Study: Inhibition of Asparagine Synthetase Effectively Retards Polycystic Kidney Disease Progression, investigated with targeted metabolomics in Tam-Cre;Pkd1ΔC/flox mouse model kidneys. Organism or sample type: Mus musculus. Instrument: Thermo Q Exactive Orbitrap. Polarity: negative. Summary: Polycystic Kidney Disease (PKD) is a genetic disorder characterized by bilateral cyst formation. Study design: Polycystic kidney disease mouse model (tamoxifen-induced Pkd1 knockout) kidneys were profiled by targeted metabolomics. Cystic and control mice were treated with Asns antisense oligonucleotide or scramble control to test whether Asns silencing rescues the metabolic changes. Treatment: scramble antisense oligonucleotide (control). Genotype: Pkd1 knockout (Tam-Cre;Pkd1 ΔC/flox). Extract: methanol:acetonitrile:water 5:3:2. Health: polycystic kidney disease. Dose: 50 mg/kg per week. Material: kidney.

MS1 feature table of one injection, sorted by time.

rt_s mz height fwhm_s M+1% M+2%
145 315.254 1.8e5 2 - -
145 512.290 8.9e4 10 - -
145 222.125 5.7e4 2 - -
145 848.553 2.1e5 5 - -
145 342.173 1.9e5 11 - -
145 127.001 1.0e5 2 - -
145 84.009 1.0e5 11 - -
145 285.083 5.9e4 3 - -
145 136.863 2.1e5 3 - -
145 129.019 1.6e5 16 - -
145 225.186 1.4e5 1 - -
145 631.498 1.3e5 2 - -
145 124.007 8.4e4 12 - -
145 353.206 6.5e4 1 - -
145 133.992 5.9e4 2 - -
145 500.234 5.1e5 1 29 -
146 207.106 8.0e4 2 - -
146 261.985 7.0e4 8 - -
146 673.563 3.6e5 1 43 -
146 551.363 1.0e5 5 - -
146 564.344 8.7e4 4 - -
146 327.180 7.6e4 2 - -
146 390.293 6.4e4 7 - -
146 361.187 2.2e5 1 - -
146 445.239 2.2e5 14 - -
146 157.051 1.5e5 19 - -
146 565.343 1.0e5 2 - -
146 389.283 1.0e5 4 - -
146 895.535 9.7e4 3 - -
146 750.538 9.5e4 8 - -
147 301.166 2.5e5 1 - -
147 737.476 2.3e5 5 - -
147 145.051 2.2e5 2 - -
147 742.482 1.2e5 7 - -
147 333.220 1.0e5 2 - -
147 330.291 9.3e4 5 - -
147 838.560 9.2e4 5 - -
147 923.493 8.4e4 7 - -
147 229.072 8.3e4 15 - -
147 305.179 8.2e4 3 - -
147 717.472 8.2e4 4 - -
147 417.268 8.1e4 5 - -
147 245.067 7.8e4 4 - -
147 126.936 7.8e4 5 - -
147 136.965 7.5e4 4 - -
147 118.928 7.5e4 2 - -
147 103.040 7.1e4 4 - -
147 867.467 6.2e4 5 - -
147 315.145 6.0e4 1 - -
147 99.020 1.4e5 2 - -
147 160.937 1.1e5 2 - -
147 421.299 1.0e5 4 - -
147 203.056 9.4e4 11 - -
147 787.532 8.2e4 3 - -
147 724.520 7.8e4 2 - -
147 287.994 5.7e4 2 - -
147 743.487 2.3e5 4 61 -
147 483.041 2.2e5 1 - -
147 627.539 1.6e5 2 - -
147 159.030 7.8e4 3 - -
147 710.476 6.4e4 5 - -
147 389.296 5.6e5 24 - -
147 760.492 4.1e5 8 47 -
147 869.611 1.0e5 8 - -
147 169.051 9.2e4 5 - -
147 259.082 8.5e4 5 - -
147 227.093 8.4e4 11 - -
147 481.302 7.9e4 14 - -
147 217.072 7.7e4 5 - -
147 704.569 7.1e4 4 - -
147 213.150 6.6e4 7 - -
147 442.266 6.3e4 2 - -
148 847.549 3.4e5 3 - -
148 129.056 2.7e5 5 - -
148 807.502 2.3e5 3 - -
148 159.066 2.2e5 18 - -
148 257.103 1.3e5 3 - -
148 547.422 9.6e4 3 - -
148 828.576 8.9e4 11 - -
148 724.988 8.7e4 3 - -
148 820.521 8.4e4 5 - -
148 257.140 7.1e4 2 - -
148 313.078 6.5e4 3 - -
148 159.939 6.0e5 37 - -
148 269.212 4.5e5 1 19 -
148 325.217 1.9e5 1 - -
148 160.937 1.4e5 2 - -
148 755.487 1.1e5 3 - -
148 85.171 8.1e4 11 - -
148 586.532 8.0e4 9 - -
148 611.330 7.8e4 5 - -
148 450.262 7.3e4 2 - -
148 510.263 6.6e4 2 - -
148 480.309 6.5e4 2 - -
148 101.024 1.5e5 16 - -
148 352.202 1.2e5 4 - -
148 768.498 1.1e5 9 - -
148 199.061 1.0e5 20 - -
148 470.286 8.5e4 4 - -
148 680.478 7.9e4 7 - -
148 342.247 6.1e4 3 - -
148 601.524 1.0e5 2 - -
148 243.087 9.8e4 7 - -
148 389.350 8.0e4 2 - -
149 271.228 6.7e5 2 - -
149 555.481 5.1e5 2 37 -
149 629.497 2.7e5 1 41 -
149 369.301 2.6e5 2 34 -
149 84.724 2.3e5 3 - -
149 429.286 1.9e5 3 - -
149 474.388 1.8e5 6 - -
149 531.390 1.4e5 2 - -
149 84.835 9.4e4 3 - -
149 287.114 8.7e4 12 - -
149 487.419 8.5e4 2 - -
149 571.348 8.5e4 2 - -
149 580.360 8.0e4 5 - -
149 242.176 7.7e4 8 - -
149 74.025 7.3e4 4 - -
149 299.202 5.4e5 1 - -
149 341.270 1.6e5 2 - -
149 466.310 1.3e5 25 - -
149 738.480 1.0e5 7 - -
149 119.035 8.8e4 5 - -
149 164.021 7.6e4 10 - -
149 103.040 6.4e4 2 - -
149 134.047 9.4e4 9 - -
149 379.244 7.0e4 5 - -
149 495.318 6.7e4 4 - -
150 85.029 7.4e4 4 - -
150 305.216 7.2e4 4 - -
150 824.553 3.6e5 2 31 17
150 123.902 1.4e5 5 - -
150 83.025 6.5e5 1 - -
150 461.291 1.3e5 1 - -
150 327.254 1.2e5 4 - -
150 241.108 8.0e4 7 - -
150 143.035 7.7e4 3 - -
150 389.326 5.6e5 14 20 -
150 867.539 4.1e5 3 59 -
150 92.614 9.5e4 3 - -
150 512.290 8.6e4 22 - -
150 822.562 6.3e4 3 - -
150 711.478 5.9e4 2 - -
151 543.481 4.5e5 2 52 -
151 631.513 2.0e5 1 - -
151 160.937 1.6e5 3 - -
151 528.273 1.2e5 3 - -
151 122.976 9.7e4 17 - -
151 443.260 6.9e4 4 - -
151 795.537 6.9e4 4 - -
151 893.555 9.5e4 4 70 -
151 725.996 7.4e4 5 - -
151 159.030 6.4e4 6 - -
151 95.952 5.7e4 5 - -
151 614.563 9.0e4 9 - -
151 135.043 5.9e4 6 - -
151 581.497 2.5e5 1 - -
151 476.278 2.3e5 5 - -
151 426.188 1.2e5 4 - -
151 713.495 1.1e5 6 - -
151 792.531 8.1e4 5 - -
151 96.009 6.7e4 3 - -
151 128.933 6.0e4 4 - -
152 239.060 6.8e5 1 - -
152 251.202 6.6e5 1 16 -
152 223.028 2.5e5 1 - -
152 136.863 1.8e5 5 - -
152 437.291 1.8e5 1 - -
152 240.059 1.4e5 1 - -
152 103.040 1.1e5 2 - -
152 585.364 9.9e4 2 - -
152 677.449 8.5e4 5 - -
152 161.046 7.5e4 7 - -
152 199.098 7.0e4 5 - -
152 83.025 7.4e5 2 - -
152 430.216 8.9e4 13 - -
152 760.513 7.6e4 6 - -
152 680.478 7.5e4 9 - -
152 727.003 6.3e4 3 - -
152 871.534 3.7e5 3 55 -
152 866.464 1.3e5 5 - -
152 397.333 8.0e4 3 - -
152 486.273 6.7e4 3 - -
152 315.145 5.8e4 4 - -
153 297.244 6.5e5 2 - -
153 329.288 3.9e5 27 - -
153 687.578 1.3e5 3 62 -
153 846.615 1.1e5 4 - -
153 521.387 8.7e4 3 - -
153 257.139 8.1e4 3 - -
153 467.232 7.3e4 3 - -
153 710.476 6.7e4 2 - -
153 543.482 7.5e5 1 32 -
153 627.539 1.4e5 4 38 -
153 712.492 1.3e5 5 - -
153 383.317 1.2e5 2 - -
153 375.309 1.1e5 4 - -
153 459.351 1.1e5 19 - -
153 840.575 9.7e4 4 - -
153 217.072 9.1e4 18 - -
153 611.329 7.6e4 11 - -
153 285.083 7.3e4 8 - -
153 723.981 6.9e4 3 115 -
153 805.580 5.7e4 6 - -
153 487.419 5.7e4 2 - -
153 339.290 3.0e5 2 - -
153 389.341 1.0e5 5 - -
153 126.936 7.9e4 5 - -
153 145.051 7.3e4 5 - -
153 241.108 7.1e4 8 - -
153 343.267 6.9e4 9 - -
153 445.336 6.8e4 3 - -
153 187.098 2.6e5 2 - -
153 392.284 2.3e5 17 - -
153 136.863 2.0e5 2 - -
153 130.944 1.2e5 12 - -
153 589.336 8.1e4 5 - -
153 419.319 6.1e4 3 - -
154 377.299 4.4e5 22 - -
154 718.482 2.2e5 14 - -
154 127.040 1.2e5 15 - -
154 443.301 1.2e5 4 - -
154 778.503 1.1e5 3 - -
154 101.062 1.0e5 1 - -
154 423.275 9.8e4 1 - -
154 156.912 7.2e4 7 - -
154 173.118 6.2e4 2 - -
154 501.398 5.8e4 3 - -
154 437.291 3.3e5 1 - -
154 160.937 1.5e5 2 - -
154 413.247 1.0e5 1 - -
154 207.106 8.6e4 6 - -
154 65.015 7.8e4 11 - -
154 301.129 7.4e4 1 - -
154 481.302 7.2e4 6 - -
154 385.100 4.4e5 1 - -
154 325.079 3.8e5 2 - -
154 107.923 7.4e4 4 - -
154 115.051 5.8e4 10 - -
155 607.513 4.3e5 2 52 -
155 173.082 2.0e5 2 - -
155 201.113 8.5e4 6 - -
155 66.010 8.0e4 15 - -
155 261.985 6.5e4 2 - -
155 761.476 5.8e4 2 - -
155 738.508 7.2e5 6 51 -
155 695.312 4.3e5 1 40 -
155 101.062 3.0e5 3 - -
155 753.227 2.0e5 1 - -
155 698.287 1.8e5 1 - -
155 633.437 1.8e5 1 - -
155 671.267 1.8e5 1 - -
155 101.173 1.6e5 2 - -
155 97.066 1.4e5 5 - -
155 681.296 1.1e5 1 - -
155 185.118 7.3e4 3 - -
155 135.971 7.3e4 6 - -
155 787.532 6.8e4 12 - -
155 389.248 6.3e4 3 - -
155 596.348 5.6e4 4 - -
155 363.210 6.0e5 2 28 40
155 801.625 3.5e5 2 60 -
155 283.243 2.1e5 1 - -
155 136.863 1.9e5 2 - -
155 128.035 1.1e5 22 - -
155 73.059 9.4e4 1 - -
155 132.923 6.5e4 3 - -
155 923.493 6.4e4 1 - -
155 283.228 6.1e4 2 - -
155 171.103 3.7e5 2 - -
155 98.395 1.0e5 2 - -
155 375.278 9.7e4 1 - -
155 185.082 9.2e4 10 - -
155 735.505 6.7e4 1 - -
156 341.270 7.5e5 2 29 -
156 309.174 8.8e4 5 - -
156 393.312 8.3e4 8 - -
156 143.035 7.4e4 5 - -
156 445.336 5.9e4 3 - -
156 780.518 1.6e5 3 - -
156 677.449 7.1e4 2 - -
156 85.501 5.7e4 2 - -
156 569.497 2.4e5 2 - -
156 796.521 1.3e5 4 - -
156 389.283 8.1e4 2 - -
156 612.386 7.7e4 6 - -
156 355.286 7.2e4 2 - -
157 770.506 7.2e5 4 - -
157 710.476 9.0e4 4 - -
157 103.040 7.8e4 5 - -
157 521.387 7.6e4 5 - -
157 469.293 7.0e4 4 - -
157 245.067 6.4e4 5 - -
157 157.087 1.9e5 2 - -
157 299.259 1.5e5 2 - -
157 159.942 1.3e5 15 - -
157 869.555 4.7e5 4 - -
157 215.056 1.2e5 7 - -
157 871.561 1.2e5 3 - -
157 227.015 1.1e5 24 - -
157 161.046 8.1e4 5 - -
157 735.480 7.9e4 6 - -
157 417.322 7.0e4 2 - -
157 820.562 6.6e4 2 - -
157 561.438 6.4e4 3 - -
157 419.320 6.0e4 4 - -
157 844.543 5.9e5 4 33 -
157 285.244 9.0e4 2 - -
157 849.565 8.6e4 9 - -
157 654.461 7.4e4 7 - -
158 404.328 8.1e4 4 - -
158 136.863 1.9e5 3 - -
158 413.291 1.6e5 2 - -
158 98.395 3.8e5 2 - -
158 156.945 2.4e5 20 - -
158 229.108 9.4e4 10 - -
158 825.556 6.2e4 1 - -
158 83.025 4.6e5 2 - -
158 106.041 4.2e5 2 - -
158 795.518 2.1e5 7 - -
158 265.217 2.1e5 2 - -
158 765.527 1.9e5 5 - -
158 137.892 1.6e5 1 - -
158 131.035 1.5e5 2 - -
158 783.500 1.3e5 1 - -
158 806.498 1.1e5 5 - -
158 525.201 1.1e5 5 - -
158 390.329 9.5e4 7 - -
158 866.464 7.6e4 4 - -
158 341.196 7.5e4 6 - -
158 547.422 7.2e4 3 - -
159 485.271 3.0e5 3 - -
159 99.926 2.8e5 10 - -
159 418.344 2.8e5 6 - -
159 613.560 1.6e5 3 - -
159 585.364 1.3e5 2 - -
159 389.335 1.2e5 6 - -
159 194.049 1.2e5 2 - -
159 313.239 1.0e5 2 - -
159 375.309 1.0e5 3 - -
159 725.494 9.3e4 1 - -
159 571.513 8.9e4 2 - -
159 227.093 8.4e4 4 - -
159 127.001 8.3e4 20 - -
159 563.248 8.1e4 5 - -
159 243.124 7.9e4 9 - -
159 174.049 6.5e4 4 - -
159 397.333 2.4e5 2 38 -
159 297.244 2.3e5 2 - -
159 870.558 1.9e5 5 - -
159 405.286 9.5e4 4 - -
159 223.028 8.7e4 4 - -
159 687.578 7.4e4 5 - -
159 169.051 7.3e4 2 - -
159 271.119 7.2e4 15 - -
159 145.961 6.5e4 2 - -
159 789.507 4.2e5 7 - -
159 389.274 1.2e5 6 - -
159 199.007 1.0e5 6 - -
159 389.342 9.7e4 2 - -
159 99.020 8.9e4 2 - -
159 185.118 6.3e4 5 - -
160 136.863 2.0e5 3 - -
160 213.150 7.6e4 4 - -
160 471.332 6.4e4 2 - -
160 875.493 5.7e4 4 - -
160 98.507 6.4e5 2 - -
160 287.114 7.2e4 2 - -
160 80.917 6.0e5 17 - -
160 443.302 7.8e4 1 - -
161 156.945 2.4e5 19 - -
161 847.533 8.6e4 2 - -
161 145.051 7.4e4 6 - -
161 395.293 7.2e4 6 - -
161 125.900 7.1e4 11 - -
161 279.127 6.4e4 3 - -
161 165.019 2.9e5 38 - -
161 790.538 2.9e5 8 65 -
161 323.190 1.4e5 1 - -
161 327.180 9.3e4 13 - -
161 297.153 6.8e5 22 - -
161 99.926 3.3e5 11 - -
161 777.625 3.0e5 2 72 -
161 607.474 2.4e5 1 - -
161 807.519 2.1e5 7 48 -
161 781.502 2.0e5 6 - -
161 737.476 2.0e5 6 - -
161 70.392 1.0e5 2 - -
161 592.363 1.0e5 2 - -
161 723.497 9.3e4 9 - -
161 221.640 8.9e4 2 - -
161 133.992 8.8e4 4 - -
161 443.260 8.5e4 6 - -
161 221.386 7.8e4 2 - -
161 221.638 7.0e4 2 - -
161 86.060 5.8e4 2 - -
161 799.550 4.6e5 3 61 13
161 98.618 4.2e5 2 - -
161 236.096 3.5e5 20 - -
